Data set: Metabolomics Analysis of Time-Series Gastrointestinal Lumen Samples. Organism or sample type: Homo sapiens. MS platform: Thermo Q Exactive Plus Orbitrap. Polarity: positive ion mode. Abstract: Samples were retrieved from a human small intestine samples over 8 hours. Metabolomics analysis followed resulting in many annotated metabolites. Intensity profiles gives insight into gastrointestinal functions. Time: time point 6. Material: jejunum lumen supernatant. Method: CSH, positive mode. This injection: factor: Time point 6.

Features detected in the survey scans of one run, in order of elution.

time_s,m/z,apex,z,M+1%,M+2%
344,125.1078,3.6e5,-,-,-
344,178.1345,1.1e5,-,-,-
344,198.1964,1.4e5,-,-,-
345,196.1213,1.1e5,-,-,-
345,336.2522,1.9e5,-,-,-
345,346.8823,1.6e5,-,-,-
345,748.5878,1.4e5,1,55,-
345,158.0352,1.3e5,-,-,-
345,334.2365,1.2e5,-,-,-
346,144.1752,1.4e5,-,-,-
346,130.1618,1.1e5,-,-,-
346,214.0679,2.4e5,-,-,-
346,424.8982,2.0e5,-,-,-
346,302.1418,1.1e5,-,-,-
347,808.5855,1.7e5,1,61,-
347,196.1598,1.7e5,-,-,-
347,187.1269,8.4e4,-,-,-
348,158.1910,1.3e5,-,-,-
349,225.2100,2.8e5,-,-,-
349,430.2451,2.4e5,-,-,-
349,214.1209,1.1e5,-,-,-
349,158.0638,8.4e4,-,-,-
349,378.2994,8.2e4,-,-,-
349,180.1602,1.6e5,-,-,-
349,448.3522,9.4e4,-,-,-
349,178.1234,1.3e5,-,-,-
349,745.6241,1.3e5,1,34,-
350,284.9113,1.0e5,-,-,-
350,140.9979,8.9e4,-,-,-
350,159.0272,1.6e5,-,-,-
350,498.9029,1.1e5,-,-,-
351,352.8990,2.8e5,-,-,-
351,197.1683,1.2e5,-,-,-
351,383.3649,9.5e4,-,-,-
351,970.7441,8.6e4,-,-,-
351,777.5808,4.5e5,1,31,-
351,675.4562,2.8e5,1,38,-
351,410.8576,1.4e5,-,-,-
351,590.3412,1.2e5,-,-,-
351,294.2440,1.1e5,-,-,-
351,128.9539,1.0e5,-,-,-
352,216.9235,4.6e5,-,-,-
352,239.2256,1.9e5,-,-,-
352,977.6190,1.6e5,1,84,-
352,414.8698,1.4e5,-,-,-
352,748.5455,1.1e5,-,-,-
352,610.4163,9.6e4,-,-,-
352,342.8701,8.7e4,-,-,-
352,157.0841,8.1e4,-,-,-
352,198.9575,8.4e4,-,-,-
353,547.3477,4.2e5,1,36,-
353,356.9107,2.8e5,-,-,-
353,603.3145,2.5e5,1,46,16
353,488.8744,2.2e5,-,-,-
353,936.7530,1.8e5,1,50,-
353,534.8745,1.6e5,-,-,-
353,942.7120,1.4e5,-,-,-
353,211.1944,1.4e5,-,-,-
353,964.7851,1.3e5,1,73,-
353,478.8454,1.3e5,-,-,-
353,195.1866,1.1e5,-,-,-
353,352.2474,9.6e4,-,-,-
353,140.9976,9.3e4,-,-,-
353,318.2417,2.7e5,1,32,-
353,278.8944,2.1e5,-,-,-
353,153.1392,1.9e5,-,-,-
353,494.4130,1.9e5,-,-,-
353,258.1507,1.6e5,-,-,-
353,969.7396,1.5e5,-,-,-
353,697.4378,9.3e4,-,-,-
354,158.9647,2.8e5,-,-,-
354,196.1810,1.8e5,-,-,-
354,230.1413,9.1e4,-,-,-
354,196.1219,8.8e4,-,-,-
354,142.0043,3.9e5,-,-,-
354,320.2572,3.7e5,1,13,-
354,941.7093,2.3e5,-,-,-
354,215.1058,1.1e5,-,-,-
354,142.1593,9.4e4,-,-,-
355,188.0548,3.0e5,-,-,-
355,218.9206,2.0e5,-,-,-
355,304.2620,1.1e5,-,-,-
355,626.3504,8.4e4,-,-,-
355,164.9307,8.2e4,-,-,-
355,598.8504,1.5e5,-,-,-
355,524.8456,1.1e5,-,-,-
355,158.0198,1.0e5,-,-,-
355,431.9187,8.3e4,-,-,-
356,602.5196,1.4e5,1,59,-
356,138.0919,1.3e5,-,-,-
356,232.1151,8.7e4,-,-,-
356,213.2286,1.9e5,-,-,-
356,220.0518,1.3e5,-,-,-
356,196.2201,1.2e5,-,-,-
356,198.2369,9.3e4,-,-,-
356,142.1596,8.8e4,-,-,-
356,560.4730,4.3e5,1,52,-
356,456.8580,1.2e5,-,-,-
357,532.4414,5.2e5,1,33,-
357,537.5375,5.0e5,1,37,-
357,420.8865,3.1e5,-,-,-
357,515.4145,1.8e5,-,-,-
357,252.0467,1.7e5,-,-,-
357,553.3707,1.5e5,-,-,-
357,616.5357,1.2e5,-,-,-
357,490.8713,8.4e4,-,-,-
357,582.5955,2.3e5,1,20,-
357,812.6193,2.1e5,1,68,-
357,774.6032,1.7e5,1,76,-
357,668.6213,1.6e5,1,44,-
357,173.0791,1.5e5,-,-,-
357,291.2441,9.0e4,-,-,-
358,721.5632,4.3e5,1,46,-
358,803.5466,3.8e5,1,61,-
358,559.5194,3.0e5,1,38,-
358,540.8914,2.9e5,-,-,-
358,217.1056,2.3e5,-,-,-
358,638.6585,1.9e5,-,-,-
358,624.6427,1.7e5,-,-,-
358,540.5372,1.5e5,-,-,-
358,562.5193,1.4e5,-,-,-
358,198.1966,1.3e5,-,-,-
358,469.3305,1.2e5,-,-,-
358,385.3803,1.1e5,-,-,-
358,556.8623,1.2e5,-,-,-
358,676.8668,9.5e4,-,-,-
359,472.9037,2.9e5,-,-,-
359,214.0679,2.2e5,-,-,-
359,187.0582,2.1e5,-,-,-
359,466.8868,1.8e5,-,-,-
359,214.1163,1.5e5,-,-,-
359,218.1523,1.0e5,-,-,-
359,227.2073,9.0e4,-,-,-
359,294.9400,2.3e5,-,-,-
359,214.1130,1.4e5,-,-,-
359,492.8859,8.4e4,-,-,-
360,297.2913,1.4e5,-,-,-
360,530.8626,1.4e5,-,-,-
360,214.0641,1.2e5,-,-,-
360,122.0969,9.9e4,-,-,-
360,130.1618,1.2e5,-,-,-
360,196.1193,1.2e5,-,-,-
360,157.9911,9.3e4,-,-,-
361,608.8791,2.1e5,-,-,-
361,210.0591,1.6e5,-,-,-
361,171.3566,1.3e5,-,-,-
361,160.0149,1.1e5,-,-,-
361,1363.8603,3.3e5,1,106,36
361,639.6410,1.8e5,-,-,-
362,214.0747,4.7e5,-,-,-
362,821.4140,4.4e5,-,-,-
362,149.7626,1.3e5,-,-,-
362,860.6345,1.3e5,-,-,-
363,792.6090,4.7e5,1,39,-
363,663.7711,4.5e5,1,28,-
363,187.8928,3.3e5,-,-,-
363,663.1280,3.1e5,-,-,-
363,764.9663,1.8e5,-,-,-
363,149.4349,1.6e5,-,-,-
363,750.9399,1.5e5,-,-,-
363,752.5276,1.3e5,-,-,-
363,187.8876,5.4e5,-,-,-
363,170.3683,4.9e5,-,-,-
363,177.1299,4.1e5,-,-,-
363,170.3728,3.9e5,-,-,-
363,889.4014,2.0e5,-,-,-
363,149.3266,1.8e5,-,-,-
363,188.1390,1.1e5,-,-,-
364,149.2117,5.3e5,-,-,-
364,149.3233,4.9e5,-,-,-
364,233.0371,4.8e5,-,-,-
364,754.4290,4.6e5,-,-,-
364,663.1535,4.6e5,-,-,-
364,153.0704,4.0e5,-,-,-
364,723.5115,3.9e5,-,-,-
364,177.3762,3.9e5,-,-,-
364,191.3968,3.8e5,-,-,-
364,1398.9931,3.6e5,1,121,-
364,168.0575,3.0e5,-,-,-
364,177.3806,1.9e5,-,-,-
364,152.4380,1.8e5,-,-,-
364,152.3265,1.5e5,-,-,-
364,642.5080,1.4e5,-,-,-
364,149.8741,1.4e5,-,-,-
364,822.4179,1.3e5,-,-,-
364,858.6175,1.3e5,-,-,-
364,191.6427,1.2e5,-,-,-
365,648.4306,2.1e5,-,-,-
365,171.3568,8.3e4,-,-,-
367,198.1775,3.2e5,-,-,-
368,608.8793,2.0e5,-,-,-
368,534.8744,1.5e5,-,-,-
368,676.8663,9.3e4,-,-,-
368,166.0981,8.6e4,-,-,-
369,410.8577,1.2e5,-,-,-
369,158.1910,1.3e5,-,-,-
369,130.1619,1.3e5,-,-,-
369,341.3176,1.3e5,-,-,-
369,158.0198,1.1e5,-,-,-
369,200.9529,9.2e4,-,-,-
369,520.4746,2.3e5,-,-,-
369,200.1927,1.6e5,-,-,-
369,498.9028,1.5e5,-,-,-
369,541.4041,1.2e5,-,-,-
369,198.1962,1.1e5,-,-,-
369,626.3512,9.5e4,-,-,-
369,525.4299,9.5e4,-,-,-
370,759.6404,1.3e5,-,-,-
370,196.2207,1.1e5,-,-,-
370,209.2020,1.1e5,-,-,-
370,548.5060,8.7e4,-,-,-
370,412.8549,8.1e4,-,-,-
370,196.1805,1.7e5,-,-,-
370,173.0792,1.6e5,-,-,-
370,243.9426,1.0e5,-,-,-
371,214.1162,1.7e5,-,-,-
371,167.1549,1.2e5,-,-,-
371,762.6027,1.2e5,-,-,-
371,556.8625,1.1e5,-,-,-
371,354.8959,1.0e5,-,-,-
371,228.2335,8.8e4,-,-,-
371,239.1496,8.3e4,-,-,-
371,215.0365,8.2e4,-,-,-
372,540.8914,2.8e5,-,-,-
372,217.1056,1.8e5,-,-,-
372,252.0467,1.4e5,-,-,-
372,462.8747,8.7e4,-,-,-
372,414.8701,1.4e5,-,-,-
372,530.8625,1.3e5,-,-,-
372,138.0919,1.2e5,-,-,-
372,210.0591,1.2e5,-,-,-
372,524.8457,1.2e5,-,-,-
372,422.8835,1.1e5,-,-,-
372,187.1269,8.2e4,-,-,-
373,214.0297,4.5e5,-,-,-
373,284.9113,1.3e5,-,-,-
373,158.0630,9.3e4,-,-,-
373,140.1269,8.5e4,-,-,-
373,246.2441,8.1e4,-,-,-
374,278.8945,1.5e5,-,-,-
374,215.1058,1.1e5,-,-,-
374,156.1390,9.3e4,-,-,-
374,170.0277,8.7e4,-,-,-
374,239.2256,1.8e5,-,-,-
374,398.8992,1.3e5,-,-,-
374,424.8983,1.8e5,-,-,-
374,196.1211,1.0e5,-,-,-
374,321.2608,9.7e4,-,-,-
375,839.6447,1.4e5,-,-,-
375,346.8823,1.4e5,-,-,-
375,817.6618,8.6e4,-,-,-
375,128.9540,8.5e4,-,-,-
375,472.9039,2.9e5,-,-,-
375,196.1808,1.6e5,-,-,-
376,488.8742,2.1e5,-,-,-
376,198.1968,1.4e5,-,-,-
376,158.0354,1.3e5,-,-,-
376,304.2623,1.1e5,-,-,-
376,232.1151,1.0e5,-,-,-
377,788.6198,4.2e5,1,57,-
377,838.6416,2.8e5,-,-,-
377,466.8869,1.7e5,-,-,-
377,598.8502,1.5e5,-,-,-
377,237.0772,1.3e5,-,-,-
377,183.1944,9.3e4,-,-,-
377,213.2331,8.5e4,-,-,-
377,568.5687,3.9e5,1,47,-
377,816.6584,1.7e5,-,-,-
377,214.1163,1.0e5,-,-,-
377,378.2994,8.3e4,-,-,-
378,159.0272,1.3e5,-,-,-
378,158.0200,1.1e5,-,-,-
378,214.1451,5.4e5,-,-,-
378,478.8455,1.1e5,-,-,-
379,602.8617,9.0e4,-,-,-
379,214.1095,2.6e5,-,-,-
379,804.5496,1.9e5,-,-,-
379,214.0672,1.6e5,-,-,-
379,334.2366,1.2e5,-,-,-
380,152.0712,1.0e5,-,-,-
381,550.6308,3.3e5,1,35,-
381,343.3332,1.9e5,1,21,-
381,315.2113,1.5e5,-,-,-
381,214.0645,1.3e5,-,-,-
381,215.1058,1.3e5,-,-,-
381,752.5680,8.7e4,-,-,-
381,341.3177,1.6e5,-,-,-
381,350.2554,1.6e5,-,-,-
381,579.5370,1.4e5,1,23,-
381,1036.4722,8.5e4,-,-,-
382,832.5091,3.6e5,1,44,-
382,214.9578,1.7e5,-,-,-
382,180.1026,1.6e5,-,-,-
382,449.3392,3.3e5,1,26,-
382,900.4963,2.1e5,1,51,-
382,236.1685,1.8e5,-,-,-
382,422.3280,1.4e5,-,-,-
383,450.3596,1.6e5,-,-,-
383,180.1602,1.3e5,-,-,-
383,383.3648,1.1e5,-,-,-
383,416.3749,1.1e5,-,-,-
383,228.2336,8.1e4,-,-,-
383,130.1619,1.5e5,-,-,-
383,312.2546,9.9e4,-,-,-
383,534.4538,8.8e4,-,-,-
383,890.4670,8.5e4,-,-,-
384,196.1809,1.8e5,-,-,-
384,494.4131,1.9e5,-,-,-
384,214.1130,1.8e5,-,-,-
384,385.3805,1.1e5,-,-,-
384,197.1682,1.0e5,-,-,-
384,196.1220,9.1e4,-,-,-
385,214.0302,4.9e5,-,-,-
385,142.0044,3.5e5,-,-,-
385,588.5352,2.0e5,-,-,-
385,968.4839,1.1e5,-,-,-
385,196.2212,1.1e5,-,-,-
385,178.1345,1.0e5,-,-,-
385,158.0640,8.8e4,-,-,-
385,213.2329,8.8e4,-,-,-
385,566.5530,1.4e5,-,-,-
385,158.0200,1.0e5,-,-,-
385,281.2682,1.0e5,-,-,-
385,339.3464,9.3e4,-,-,-
385,186.0549,9.3e4,-,-,-
385,228.1971,8.1e4,-,-,-
386,230.1413,9.6e4,-,-,-
386,592.8334,8.9e4,-,-,-
388,220.1687,9.6e4,-,-,-
389,447.9059,9.0e4,-,-,-
389,342.8700,8.2e4,-,-,-
389,214.1506,4.6e5,-,-,-
389,214.1197,9.9e4,-,-,-
389,218.1524,9.2e4,-,-,-
390,141.1392,9.1e4,-,-,-
390,198.2385,8.8e4,-,-,-
391,217.1056,2.3e5,-,-,-
391,196.1216,9.5e4,-,-,-
391,381.2995,8.2e4,-,-,-
391,803.5468,4.2e5,1,54,-
391,415.2740,2.8e5,-,-,-
391,239.2256,2.0e5,-,-,-
391,352.2474,1.1e5,-,-,-
391,198.9576,9.3e4,-,-,-
391,310.2390,9.1e4,-,-,-
392,320.2574,4.0e5,1,25,-
392,200.9529,9.6e4,-,-,-
392,422.8836,1.4e5,-,-,-
392,359.3281,1.2e5,-,-,-
392,378.2994,1.0e5,-,-,-
392,233.1231,9.6e4,-,-,-
392,215.1515,8.2e4,-,-,-
393,524.8457,1.1e5,-,-,-
393,462.8752,9.0e4,-,-,-
393,566.8913,1.1e5,-,-,-
393,492.8866,8.9e4,-,-,-
393,214.1205,8.4e4,-,-,-
394,200.1928,1.7e5,-,-,-
395,410.8580,1.3e5,-,-,-
395,304.2623,1.2e5,-,-,-
395,415.2132,8.5e4,-,-,-
395,214.1130,2.0e5,-,-,-
396,430.2451,2.4e5,-,-,-
396,213.2290,2.0e5,-,-,-
396,214.9575,1.9e5,-,-,-
396,124.0874,9.3e4,-,-,-
396,252.0468,2.1e5,-,-,-
396,852.6570,1.7e5,1,66,-
396,214.0678,1.6e5,-,-,-
396,196.1808,1.6e5,-,-,-
396,626.3510,1.2e5,-,-,-
396,624.2385,9.7e4,-,-,-
397,195.1866,1.3e5,-,-,-
397,291.2442,9.5e4,-,-,-
397,152.9477,9.0e4,-,-,-
398,198.1967,1.3e5,-,-,-
398,448.3521,1.1e5,-,-,-
398,764.5769,1.0e5,-,-,-
398,283.2836,8.3e4,-,-,-
398,243.9426,1.4e5,-,-,-
398,830.6750,8.9e4,-,-,-
399,587.5513,3.7e5,1,47,-
399,666.6899,2.7e5,1,35,-
399,610.6276,2.5e5,1,45,-
399,424.8982,2.2e5,-,-,-
399,556.8625,1.4e5,-,-,-
399,652.6744,2.5e5,1,54,-
399,178.1234,1.3e5,-,-,-
399,569.4353,1.2e5,-,-,-
399,140.9977,1.1e5,-,-,-
399,196.2205,1.0e5,-,-,-
399,164.1370,8.6e4,-,-,-
399,644.8510,8.3e4,-,-,-
400,198.2365,9.3e4,-,-,-
400,214.0302,4.5e5,-,-,-
400,553.4613,1.3e5,-,-,-
400,548.5057,1.2e5,-,-,-
402,197.1683,1.1e5,-,-,-
402,228.2336,9.5e4,-,-,-
402,258.1508,1.8e5,-,-,-
